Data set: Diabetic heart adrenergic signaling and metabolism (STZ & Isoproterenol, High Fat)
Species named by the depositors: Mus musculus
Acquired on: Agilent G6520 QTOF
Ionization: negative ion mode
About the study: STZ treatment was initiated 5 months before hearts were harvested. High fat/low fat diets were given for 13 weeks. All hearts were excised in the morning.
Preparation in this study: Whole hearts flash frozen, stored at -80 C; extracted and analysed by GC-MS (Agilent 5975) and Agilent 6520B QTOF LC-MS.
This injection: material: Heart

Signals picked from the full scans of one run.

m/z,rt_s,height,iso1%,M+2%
230.903,1889,9.9e2,-,-
180.982,1889,7.3e2,-,-
487.260,1890,8.4e2,-,-
227.187,1891,8.1e2,-,-
389.284,1892,9.7e2,-,-
293.163,1893,7.3e2,-,-
138.931,1894,6.8e2,-,-
316.864,1895,1.1e3,-,-
130.984,1895,9.9e2,-,-
1009.971,1895,7.9e2,-,-
261.043,1895,7.2e2,-,-
302.915,1895,6.7e2,-,-
637.187,1899,9.0e2,-,-
302.911,1899,8.3e2,-,-
461.258,1899,7.0e2,-,-
230.970,1900,7.2e2,-,-
141.004,1901,8.1e2,-,-
329.073,1902,7.6e2,-,-
253.003,1903,7.2e2,-,-
389.288,1904,1.1e3,-,-
120.026,1904,8.3e2,-,-
171.125,1904,6.9e2,-,-
442.110,1905,1.3e3,-,-
330.960,1905,7.4e2,-,-
407.251,1905,7.3e2,-,-
318.129,1906,7.9e2,-,-
600.206,1907,8.7e2,-,-
466.099,1907,8.2e2,-,-
325.165,1907,6.7e2,-,-
332.897,1908,9.1e2,-,-
260.902,1909,8.3e2,-,-
290.043,1909,8.2e2,-,-
318.865,1910,1.1e3,-,-
171.127,1910,7.9e2,-,-
501.244,1911,7.7e2,-,-
444.115,1911,7.4e2,-,-
330.954,1912,7.6e2,-,-
291.080,1913,9.1e2,-,-
345.075,1913,8.8e2,-,-
134.963,1914,6.9e2,-,-
